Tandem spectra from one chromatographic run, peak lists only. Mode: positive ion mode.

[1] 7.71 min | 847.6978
115.1087 : 87
173.1535 : 49
175.1316 : 30
231.1959 : 60
232.1975 : 38
233.2003 : 36
249.2112 : 36
289.2326 : 89
291.2380 : 38
336.7204 : 36
339.2802 : 36
347.2833 : 47
348.2785 : 55
363.2688 : 36
367.2618 : 30
373.2630 : 45
379.0950 : 38
406.3253 : 38
417.1957 : 36
419.2439 : 32
441.2336 : 34
463.3519 : 66
751.4986 : 30
805.5739 : 38
829.6257 : 41
830.6202 : 100
831.6422 : 34
845.8937 : 36

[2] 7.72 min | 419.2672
120.9596 : 7
133.0844 : 11
147.1156 : 9
177.1129 : 6
195.1234 : 32
281.8819 : 8
317.3065 : 6
337.1142 : 8
339.2872 : 100
340.2881 : 15
375.3376 : 8
398.4308 : 7
405.3598 : 58
416.4503 : 6
417.2116 : 9

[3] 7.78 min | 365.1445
105.0326 : 100
151.0968 : 85
165.0237 : 96
195.0958 : 73
243.1039 : 81
295.2386 : 85
305.0097 : 77

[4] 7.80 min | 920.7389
159.1315 : 15
178.0911 : 15
229.9174 : 29
238.9708 : 18
245.9377 : 24
247.9333 : 20
248.9289 : 16
250.9105 : 26
259.9496 : 30
319.9305 : 20
321.9323 : 33
328.9729 : 19
341.9338 : 28
350.9760 : 23
359.9525 : 32
421.0626 : 18
431.9478 : 33
433.9463 : 29
453.9479 : 37
525.3401 : 20
565.9705 : 100
566.9595 : 26
657.9692 : 72
677.9761 : 85
783.6115 : 19
789.9940 : 67
790.9984 : 38
885.9196 : 16

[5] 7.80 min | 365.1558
272.9778 : 91
363.2121 : 100

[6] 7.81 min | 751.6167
99.0741 : 37
115.1098 : 100
117.0877 : 73
118.0906 : 45
173.1512 : 39
199.1621 : 34
231.1982 : 37
233.1731 : 55
250.1475 : 36
332.8645 : 34
429.2865 : 27
435.8775 : 41
461.9495 : 37
485.3345 : 41
590.5228 : 41
672.4815 : 36
745.0672 : 23

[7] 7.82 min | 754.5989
115.0810 : 9
115.1082 : 18
116.1156 : 10
117.0935 : 7
173.1522 : 8
182.0851 : 8
212.1858 : 9
231.1881 : 8
233.1731 : 15
255.1753 : 11
269.7291 : 11
289.2296 : 8
298.7367 : 12
337.1098 : 12
365.1390 : 20
369.8809 : 8
444.3527 : 12
476.8789 : 8
503.3692 : 8
540.8138 : 8
565.5110 : 10
673.2860 : 8
704.7951 : 9
751.5719 : 100
752.0737 : 86
752.5815 : 39
753.0323 : 8
753.0837 : 14

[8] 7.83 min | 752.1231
115.1105 : 46
117.0944 : 37
141.1134 : 40
173.1522 : 100
175.1319 : 48
223.0007 : 40
231.1906 : 50
233.1717 : 37
241.1979 : 46
321.9750 : 50
328.2699 : 42
337.1070 : 29
365.1385 : 33
367.2698 : 40
382.2020 : 48
475.3342 : 46
557.0558 : 40
615.5079 : 50
743.0404 : 75
743.5640 : 56
744.0754 : 52
749.9371 : 40

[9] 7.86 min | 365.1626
108.0738 : 95
243.0938 : 100
363.2837 : 90

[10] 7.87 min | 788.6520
125.1299 : 58
142.9379 : 55
177.1109 : 87
309.1994 : 42
333.2273 : 50
365.1301 : 34
368.1278 : 66
379.2307 : 50
485.2687 : 55
538.4122 : 53
547.3433 : 50
649.3441 : 63
699.2587 : 53
704.0247 : 55
763.3414 : 55
771.5839 : 100
772.5858 : 58
773.5914 : 50
786.6154 : 37

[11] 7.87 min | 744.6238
115.1120 : 82
116.1135 : 23
133.0849 : 29
142.9402 : 45
173.1548 : 63
174.1546 : 44
175.1251 : 39
185.1455 : 33
214.1526 : 33
219.1255 : 29
225.2600 : 26
231.1586 : 28
231.1950 : 43
232.1753 : 30
233.1720 : 100
265.1642 : 27
269.7210 : 59
270.2208 : 44
289.2368 : 44
291.2124 : 24
298.7401 : 44
307.7553 : 28
313.3048 : 26
347.2881 : 26
359.7534 : 24
485.2534 : 24
602.0187 : 24
727.5619 : 67

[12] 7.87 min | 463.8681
115.1109 : 8
117.0913 : 13
173.1560 : 26
185.1310 : 11
189.1655 : 8
203.1131 : 10
214.1509 : 8
231.8725 : 9
233.1773 : 8
243.1758 : 25
267.1784 : 8
272.1989 : 9
272.7006 : 10
273.1963 : 9
301.2149 : 9
301.7234 : 9
330.2342 : 11
383.3123 : 100
384.3168 : 66
405.3253 : 8
415.8259 : 9
423.3381 : 9
450.2731 : 8
452.8441 : 15
453.3487 : 16
455.3295 : 29
455.8275 : 13
456.3559 : 9

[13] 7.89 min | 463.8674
123.9385 : 6
173.1534 : 28
185.1360 : 10
203.1103 : 7
214.1528 : 24
221.1315 : 6
232.2029 : 6
233.1687 : 8
234.1761 : 6
241.2029 : 12
243.1782 : 10
270.2224 : 6
272.1967 : 22
272.6955 : 15
301.7220 : 6
330.2364 : 11
347.2861 : 7
359.2647 : 11
383.3129 : 100
384.3180 : 26
385.3181 : 11
452.8503 : 34
453.3480 : 16
453.8533 : 21
454.8476 : 6
455.3256 : 33
455.8318 : 17
456.3351 : 14

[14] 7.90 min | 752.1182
117.0922 : 24
118.0928 : 17
173.1521 : 22
175.1320 : 28
231.1985 : 17
300.2989 : 14
307.2638 : 15
327.7805 : 15
327.8273 : 12
358.3069 : 13
365.1395 : 13
369.2747 : 16
461.7232 : 13
477.6956 : 13
481.4137 : 15
485.2601 : 20
509.3850 : 13
646.2929 : 13
715.9602 : 14
716.7797 : 15
733.6715 : 13
743.0715 : 26
747.6473 : 13
749.3880 : 17
749.4315 : 21
749.5392 : 100
750.4270 : 17
750.5432 : 60

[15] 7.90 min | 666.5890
117.0925 : 7
145.1217 : 100
146.1249 : 14
182.0906 : 8
189.0206 : 10
214.1539 : 7
217.1780 : 19
275.2888 : 9
283.2559 : 9
289.2358 : 44
290.2424 : 20
299.1802 : 9
361.2949 : 5
365.1260 : 7
433.3521 : 12
434.3680 : 7
437.8639 : 7
444.0888 : 8
448.0022 : 7
479.2454 : 6
485.2487 : 15
487.8651 : 8
488.2384 : 8
497.2014 : 8
505.4081 : 5
649.5168 : 12
650.5421 : 10
652.5227 : 7

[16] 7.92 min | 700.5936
117.0946 : 22
155.1837 : 30
173.1564 : 22
175.1328 : 26
177.1116 : 37
221.1391 : 36
222.1348 : 24
244.1652 : 24
265.1652 : 19
274.8535 : 26
283.2559 : 34
286.0164 : 21
343.1169 : 22
375.3382 : 26
428.8292 : 24
459.2743 : 22
460.2803 : 22
485.2549 : 33
562.3384 : 21
565.3173 : 21
639.4989 : 22
667.1356 : 22
683.5316 : 100
684.5365 : 34
685.5391 : 43

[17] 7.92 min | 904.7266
115.1104 : 41
117.0926 : 20
123.1143 : 34
133.0877 : 28
173.1500 : 60
174.1599 : 21
176.1359 : 24
231.1958 : 78
233.1737 : 60
247.1942 : 22
265.1621 : 26
275.2294 : 21
289.2381 : 56
290.2517 : 33
346.7762 : 21
347.2806 : 30
355.9962 : 22
383.3560 : 17
405.3306 : 23
480.2236 : 23
483.3389 : 21
485.2541 : 39
698.5126 : 21
778.8384 : 21
886.6689 : 26
887.6674 : 33
888.6676 : 46
902.6772 : 100

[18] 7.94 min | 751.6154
115.1112 : 100
117.0910 : 61
123.9385 : 59
173.1521 : 80
174.1565 : 76
175.1279 : 51
233.1749 : 76
291.2179 : 54
292.2264 : 54
327.1257 : 68
328.2666 : 61
349.3057 : 51
365.1304 : 85
424.3574 : 68
445.2836 : 51
465.3572 : 56
534.2593 : 66
545.3499 : 56
569.8786 : 56
576.8338 : 56
679.1230 : 59
679.4650 : 56
741.8148 : 51
743.0487 : 66
745.3984 : 56
745.5206 : 51
748.4874 : 54
749.5270 : 71

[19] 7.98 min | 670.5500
107.9677 : 82
117.0970 : 75
157.1268 : 71
175.1349 : 79
232.1879 : 75
237.1492 : 79
244.1625 : 86
247.1915 : 71
250.1605 : 68
255.1568 : 68
283.1794 : 75
287.2825 : 68
292.0910 : 68
293.1521 : 79
301.2338 : 75
302.2215 : 96
337.1080 : 71
367.1603 : 75
413.1660 : 71
429.7980 : 79
446.3759 : 75
485.2697 : 71
529.2875 : 89
530.7459 : 71
569.7230 : 71
625.4940 : 86
653.4792 : 100
667.9688 : 75

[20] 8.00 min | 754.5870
98.1068 : 5
100.0859 : 7
115.1119 : 30
117.0912 : 11
173.1518 : 15
174.1546 : 6
175.1399 : 7
231.1935 : 6
233.1709 : 6
299.2352 : 7
299.2936 : 5
327.7481 : 7
337.1110 : 5
365.1383 : 18
380.9362 : 5
385.7982 : 7
529.2744 : 10
738.7314 : 6
743.1040 : 7
743.5569 : 14
747.0618 : 6
747.5305 : 6
751.0378 : 5
751.5728 : 100
751.6784 : 5
752.0747 : 99
752.5764 : 58
753.0807 : 29

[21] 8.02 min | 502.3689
195.1245 : 13
299.1010 : 3
382.4509 : 3
405.3554 : 100
406.3598 : 25
407.3708 : 7
422.3838 : 15
423.3867 : 3

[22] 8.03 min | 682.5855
133.0865 : 18
134.0873 : 20
137.1062 : 20
158.1049 : 16
159.1366 : 16
177.1116 : 24
221.1344 : 29
282.2764 : 19
315.2081 : 20
337.1057 : 57
338.1104 : 11
339.3305 : 26
353.2818 : 29
365.1350 : 28
366.1405 : 34
397.2299 : 17
411.3447 : 16
415.2576 : 13
474.7584 : 16
529.2844 : 20
530.2798 : 15
554.9234 : 18
617.7945 : 16
665.5202 : 100
666.5250 : 66
667.5070 : 28

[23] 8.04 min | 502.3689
133.0854 : 7
177.1109 : 6
181.9592 : 7
195.1224 : 13
196.1275 : 6
255.2644 : 8
301.8962 : 6
343.3260 : 5
405.3573 : 100
406.3637 : 44
407.3494 : 6
408.3582 : 9
422.3875 : 19
499.3605 : 6

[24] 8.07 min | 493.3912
115.1111 : 45
118.0992 : 13
173.1535 : 81
174.1578 : 23
175.1299 : 28
214.1550 : 42
231.1947 : 34
233.1741 : 43
243.1782 : 57
246.0419 : 15
269.7175 : 21
270.7219 : 14
272.1956 : 21
273.1694 : 22
298.7385 : 17
301.2170 : 22
331.2323 : 13
335.1935 : 13
347.2797 : 13
371.2431 : 19
424.3243 : 14
481.8687 : 63
482.3732 : 77
482.8704 : 20
484.3489 : 100
484.8493 : 74
485.3535 : 35
490.3884 : 26

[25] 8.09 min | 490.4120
115.1118 : 8
117.0915 : 9
173.1531 : 25
215.1559 : 7
231.1982 : 19
232.1996 : 11
233.1735 : 8
243.1749 : 15
269.7166 : 16
270.7211 : 8
272.1972 : 14
272.6998 : 11
289.2347 : 8
298.7437 : 9
301.2117 : 8
327.7620 : 9
330.2323 : 14
337.1074 : 8
405.3247 : 7
473.3593 : 8
481.8716 : 100
482.3727 : 39
482.8745 : 28
483.3774 : 10
484.3456 : 57
484.8534 : 19
485.3503 : 7
487.3292 : 9

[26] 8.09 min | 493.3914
115.1127 : 40
173.1546 : 60
174.1581 : 26
175.1266 : 15
185.1317 : 23
214.1512 : 32
231.1968 : 34
232.1975 : 14
233.1743 : 13
243.1768 : 18
269.7191 : 18
272.1960 : 38
301.2214 : 15
330.2347 : 19
371.2433 : 11
381.0681 : 11
473.3513 : 13
481.8717 : 50
482.3742 : 58
482.8718 : 16
483.3768 : 14
484.3484 : 100
484.8506 : 46
485.3509 : 15
487.3294 : 11
490.3804 : 31
490.8884 : 21

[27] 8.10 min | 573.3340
134.9912 : 47
142.9370 : 47
161.8061 : 51
175.1372 : 47
195.0596 : 44
233.0820 : 47
321.9288 : 51
337.1021 : 44
377.9966 : 51
396.2674 : 44
451.8311 : 44
453.3485 : 37
469.3414 : 70
494.4451 : 100
570.4908 : 47
571.3980 : 65

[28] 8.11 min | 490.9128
115.1105 : 34
117.0895 : 17
173.1536 : 54
185.1353 : 10
214.1586 : 12
223.1552 : 9
231.1962 : 12
233.1771 : 10
241.2011 : 8
243.1763 : 28
272.2003 : 10
272.7021 : 10
289.2358 : 14
298.7386 : 13
301.2148 : 14
301.7186 : 13
331.2051 : 10
389.2520 : 8
405.3197 : 10
429.2852 : 19
481.8708 : 100
482.3710 : 64
482.8736 : 17
483.3729 : 11
484.3486 : 59
484.8514 : 43
485.3472 : 16
485.8601 : 10

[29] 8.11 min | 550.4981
125.1321 : 8
133.0853 : 9
177.1134 : 7
207.1021 : 9
239.1475 : 6
339.3293 : 5
343.0136 : 8
354.8416 : 8
357.0171 : 8
387.2248 : 7
394.2594 : 7
449.3800 : 6
450.3836 : 29
451.3864 : 10
462.6633 : 8
467.4105 : 21
471.3662 : 100
472.3693 : 30
481.9895 : 8
528.0048 : 9
533.4388 : 10
534.4402 : 11
535.4390 : 5
537.4854 : 11

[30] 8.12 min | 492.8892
115.1112 : 35
117.0901 : 22
173.1530 : 66
175.1348 : 14
185.1354 : 14
214.1549 : 21
231.1980 : 21
232.2014 : 15
233.1728 : 15
243.1737 : 35
269.7188 : 33
270.2213 : 17
272.1995 : 26
272.6991 : 16
289.2390 : 28
298.7386 : 17
347.2740 : 15
359.2587 : 17
405.3131 : 24
449.3832 : 13
481.8697 : 96
482.3710 : 56
482.8753 : 45
483.3723 : 15
484.3500 : 100
484.8501 : 51
490.3829 : 53
490.8852 : 41

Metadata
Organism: Homo sapiens
MS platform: maXis
Sample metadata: material: skin swab
Study: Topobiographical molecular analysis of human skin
